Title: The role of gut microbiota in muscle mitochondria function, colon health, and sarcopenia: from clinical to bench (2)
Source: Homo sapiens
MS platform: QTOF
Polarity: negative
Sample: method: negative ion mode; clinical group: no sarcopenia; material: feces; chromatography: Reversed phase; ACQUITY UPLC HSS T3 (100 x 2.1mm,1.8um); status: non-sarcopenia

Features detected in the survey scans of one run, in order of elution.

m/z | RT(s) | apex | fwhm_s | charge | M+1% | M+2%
220.846 | 242 | 5.0e2 | 64 | - | - | -
137.097 | 242 | 4.7e2 | 2 | - | - | -
553.173 | 242 | 9.7e2 | 3 | - | - | -
374.087 | 242 | 8.1e2 | 4 | - | - | -
427.070 | 242 | 8.1e2 | 3 | - | - | -
273.170 | 242 | 5.8e2 | 4 | - | - | -
271.155 | 242 | 3.4e2 | 7 | - | - | -
386.105 | 243 | 6.4e2 | 2 | - | - | -
326.106 | 243 | 4.3e2 | 3 | - | - | -
528.234 | 244 | 5.5e2 | 2 | - | - | -
289.165 | 244 | 2.7e2 | 3 | - | - | -
146.061 | 244 | 1.2e3 | 3 | - | - | -
236.056 | 244 | 1.1e3 | 3 | - | - | -
289.044 | 244 | 8.6e2 | 4 | - | - | -
363.098 | 244 | 7.5e2 | 3 | - | - | -
437.098 | 244 | 6.2e2 | 3 | - | - | -
347.103 | 244 | 4.8e2 | 2 | - | - | -
119.037 | 244 | 3.5e2 | 9 | - | - | -
343.083 | 244 | 3.3e2 | 7 | - | - | -
455.213 | 244 | 3.0e2 | 5 | - | - | -
99.082 | 244 | 3.0e2 | 10 | - | - | -
174.056 | 245 | 1.4e3 | 4 | - | - | -
407.124 | 245 | 1.2e3 | 3 | - | - | -
421.103 | 245 | 1.2e3 | 4 | 1 | 34 | -
265.046 | 245 | 1.1e3 | 3 | - | - | -
127.871 | 245 | 1.1e3 | 6 | - | - | -
409.139 | 245 | 1.1e3 | 3 | - | - | -
351.154 | 245 | 1.0e3 | 3 | - | - | -
132.046 | 245 | 8.7e2 | 3 | - | - | -
190.051 | 245 | 7.7e2 | 3 | - | - | -
405.108 | 245 | 7.5e2 | 3 | 1 | 32 | -
191.046 | 245 | 7.4e2 | 4 | - | - | -
218.045 | 245 | 7.1e2 | 3 | - | - | -
324.015 | 245 | 6.3e2 | 4 | - | - | -
232.059 | 245 | 6.0e2 | 8 | - | - | -
364.907 | 245 | 4.9e2 | 2 | - | - | -
439.112 | 245 | 4.9e2 | 3 | - | - | -
131.038 | 245 | 4.4e2 | 2 | - | - | -
286.069 | 245 | 4.3e2 | 2 | - | - | -
160.040 | 245 | 4.3e2 | 3 | - | - | -
172.041 | 245 | 4.0e2 | 4 | - | - | -
186.114 | 245 | 3.6e2 | 4 | - | - | -
381.191 | 245 | 3.5e2 | 2 | - | - | -
484.097 | 245 | 3.4e2 | 2 | - | - | -
176.071 | 245 | 3.0e2 | 2 | - | - | -
142.066 | 245 | 1.1e3 | 3 | - | - | -
328.042 | 245 | 5.3e2 | 2 | - | - | -
375.099 | 245 | 4.2e2 | 3 | - | - | -
362.055 | 245 | 3.4e2 | 3 | - | - | -
193.051 | 246 | 4.5e2 | 3 | - | - | -
346.973 | 246 | 4.1e2 | 3 | - | - | -
365.029 | 246 | 2.9e2 | 3 | - | - | -
262.025 | 246 | 5.9e2 | 5 | - | - | -
227.129 | 247 | 3.4e2 | 2 | - | - | -
183.064 | 247 | 6.7e2 | 2 | - | - | -
518.274 | 247 | 6.5e2 | 2 | - | - | -
259.050 | 247 | 5.8e2 | 3 | - | - | -
569.367 | 247 | 3.3e2 | 2 | - | - | -
187.098 | 247 | 3.1e2 | 6 | - | - | -
153.092 | 248 | 8.6e2 | 4 | - | - | -
493.243 | 248 | 5.3e2 | 7 | - | - | -
319.127 | 248 | 2.9e2 | 3 | - | - | -
271.154 | 248 | 4.0e2 | 7 | - | - | -
335.160 | 249 | 1.3e3 | 7 | - | - | -
705.231 | 249 | 9.1e2 | 4 | 1 | 43 | -
259.145 | 249 | 8.4e2 | 3 | - | - | -
229.108 | 249 | 5.6e2 | 2 | - | - | -
303.134 | 249 | 3.8e2 | 3 | - | - | -
165.913 | 249 | 3.4e2 | 5 | - | - | -
177.845 | 249 | 4.7e2 | 33 | - | - | -
609.180 | 249 | 4.7e2 | 2 | - | - | -
222.833 | 249 | 4.0e2 | 3 | - | - | -
269.049 | 249 | 3.9e2 | 2 | - | - | -
185.082 | 250 | 3.7e2 | 3 | - | - | -
289.165 | 250 | 1.2e3 | 3 | - | - | -
239.129 | 250 | 1.1e3 | 3 | - | - | -
405.185 | 250 | 4.8e2 | 2 | - | - | -
528.053 | 250 | 4.8e2 | 2 | - | - | -
447.204 | 250 | 3.6e2 | 2 | - | - | -
319.082 | 251 | 1.4e3 | 5 | - | - | -
403.188 | 251 | 1.2e3 | 3 | - | - | -
465.181 | 251 | 4.3e2 | 2 | - | - | -
530.051 | 251 | 4.3e2 | 2 | - | - | -
243.898 | 251 | 4.0e2 | 16 | - | - | -
141.092 | 251 | 3.6e2 | 6 | - | - | -
609.326 | 251 | 3.3e2 | 2 | - | - | -
80.966 | 251 | 7.0e2 | 6 | - | - | -
145.862 | 251 | 3.1e2 | 13 | - | - | -
265.074 | 252 | 4.0e2 | 2 | - | - | -
217.850 | 252 | 3.8e2 | 9 | - | - | -
509.201 | 252 | 1.1e3 | 3 | - | - | -
299.128 | 252 | 4.7e2 | 2 | - | - | -
168.887 | 252 | 4.4e2 | 18 | - | - | -
227.129 | 252 | 3.2e2 | 5 | - | - | -
335.109 | 252 | 3.0e2 | 2 | - | - | -
231.123 | 253 | 1.0e3 | 3 | - | - | -
245.139 | 253 | 6.6e2 | 5 | - | - | -
333.137 | 253 | 6.5e2 | 3 | - | - | -
187.861 | 253 | 4.8e2 | 36 | - | - | -
361.164 | 253 | 3.7e2 | 2 | - | - | -
359.207 | 253 | 3.6e2 | 4 | - | - | -
301.144 | 253 | 1.4e3 | 3 | - | - | -
337.120 | 253 | 7.6e2 | 3 | - | - | -
151.077 | 253 | 7.2e2 | 3 | - | - | -
179.841 | 253 | 5.2e2 | 34 | - | - | -
258.819 | 253 | 2.8e2 | 5 | - | - | -
317.174 | 254 | 7.0e2 | 2 | - | - | -
364.140 | 254 | 5.3e2 | 3 | - | - | -
387.108 | 254 | 4.3e2 | 6 | - | - | -
570.363 | 254 | 7.3e2 | 3 | - | - | -
567.388 | 254 | 6.9e2 | 3 | - | - | -
543.344 | 254 | 5.3e2 | 3 | - | - | -
329.103 | 254 | 4.1e2 | 3 | - | - | -
173.118 | 254 | 3.4e2 | 11 | - | - | -
198.907 | 254 | 3.3e2 | 15 | - | - | -
583.383 | 254 | 3.2e2 | 3 | - | - | -
195.933 | 255 | 5.7e2 | 29 | - | - | -
241.145 | 255 | 5.2e2 | 3 | - | - | -
201.888 | 255 | 3.5e2 | 7 | - | - | -
256.822 | 255 | 3.3e2 | 7 | - | - | -
273.079 | 255 | 4.9e2 | 9 | - | - | -
222.830 | 255 | 4.7e2 | 6 | - | - | -
570.327 | 255 | 3.8e2 | 3 | - | - | -
567.352 | 255 | 3.6e2 | 3 | - | - | -
143.071 | 255 | 3.2e2 | 3 | - | - | -
514.892 | 255 | 2.8e2 | 6 | - | - | -
287.149 | 255 | 2.7e2 | 5 | - | - | -
493.243 | 256 | 7.8e2 | 3 | - | - | -
455.134 | 256 | 5.8e2 | 4 | - | - | -
199.097 | 256 | 5.2e2 | 15 | - | - | -
489.210 | 256 | 4.2e2 | 4 | - | - | -
543.306 | 256 | 2.9e2 | 2 | - | - | -
183.064 | 256 | 9.4e2 | 3 | - | - | -
262.025 | 256 | 4.7e2 | 2 | - | - | -
261.902 | 256 | 3.2e2 | 2 | - | - | -
229.144 | 256 | 3.0e2 | 10 | - | - | -
259.049 | 257 | 1.1e3 | 3 | - | - | -
241.122 | 257 | 7.0e2 | 2 | - | - | -
351.100 | 257 | 6.4e2 | 3 | - | - | -
406.068 | 257 | 5.5e2 | 3 | - | - | -
413.091 | 257 | 5.4e2 | 2 | - | - | -
475.964 | 257 | 5.1e2 | 2 | - | - | -
439.988 | 257 | 4.6e2 | 2 | - | - | -
158.847 | 257 | 4.4e2 | 34 | - | - | -
223.099 | 257 | 3.8e2 | 4 | - | - | -
400.100 | 257 | 3.7e2 | 3 | - | - | -
482.285 | 257 | 3.4e2 | 12 | - | - | -
99.082 | 257 | 2.8e2 | 3 | - | - | -
225.927 | 257 | 7.8e2 | 31 | - | - | -
289.905 | 257 | 6.5e2 | 3 | - | - | -
477.961 | 257 | 6.0e2 | 2 | - | - | -
149.009 | 257 | 5.6e2 | 2 | - | - | -
291.902 | 257 | 4.7e2 | 2 | - | - | -
633.290 | 257 | 3.6e2 | 3 | - | - | -
165.041 | 258 | 1.4e3 | 2 | - | - | -
385.168 | 258 | 6.7e2 | 4 | - | - | -
375.108 | 258 | 4.1e2 | 3 | - | - | -
222.113 | 258 | 6.7e2 | 3 | - | - | -
733.274 | 259 | 4.5e2 | 2 | - | - | -
356.099 | 260 | 5.1e2 | 3 | - | - | -
197.082 | 260 | 4.0e2 | 2 | - | - | -
293.103 | 260 | 1.1e3 | 3 | - | - | -
263.096 | 260 | 8.3e2 | 3 | - | - | -
164.066 | 260 | 7.9e2 | 3 | - | - | -
120.075 | 260 | 7.4e2 | 3 | - | - | -
241.108 | 260 | 4.7e2 | 5 | - | - | -
213.113 | 261 | 4.5e2 | 57 | - | - | -
119.947 | 261 | 2.8e2 | 3 | - | - | -
307.166 | 262 | 1.4e3 | 3 | - | - | -
323.113 | 262 | 1.1e3 | 3 | - | - | -
192.958 | 262 | 7.0e2 | 29 | - | - | -
197.903 | 262 | 4.6e2 | 17 | - | - | -
594.257 | 262 | 3.8e2 | 2 | - | - | -
371.077 | 262 | 9.0e2 | 5 | - | - | -
201.889 | 262 | 3.4e2 | 6 | - | - | -
598.321 | 263 | 5.7e2 | 2 | - | - | -
303.134 | 263 | 4.9e2 | 3 | - | - | -
327.087 | 263 | 2.5e2 | 3 | - | - | -
335.161 | 263 | 8.8e2 | 3 | - | - | -
265.108 | 263 | 7.7e2 | 3 | - | - | -
259.145 | 263 | 5.0e2 | 2 | - | - | -
233.139 | 263 | 3.4e2 | 16 | - | - | -
519.186 | 263 | 4.3e2 | 3 | - | - | -
241.074 | 264 | 6.5e2 | 4 | - | - | -
361.221 | 264 | 3.2e2 | 3 | - | - | -
439.831 | 264 | 1.1e3 | 3 | - | - | -
441.828 | 264 | 1.1e3 | 3 | - | - | -
273.170 | 264 | 1.0e3 | 3 | - | - | -
231.052 | 264 | 7.5e2 | 7 | - | - | -
232.984 | 264 | 7.3e2 | 4 | - | - | -
248.979 | 264 | 7.1e2 | 3 | - | - | -
288.039 | 264 | 5.2e2 | 2 | - | - | -
343.212 | 265 | 1.3e3 | 7 | 1 | 21 | -
311.962 | 265 | 1.0e3 | 3 | - | - | -
313.959 | 265 | 9.2e2 | 2 | - | - | -
349.936 | 265 | 9.0e2 | 2 | - | - | -
347.938 | 265 | 8.3e2 | 3 | - | - | -
209.080 | 265 | 7.1e2 | 3 | - | - | -
317.102 | 265 | 6.3e2 | 3 | - | - | -
151.077 | 265 | 6.2e2 | 3 | - | - | -
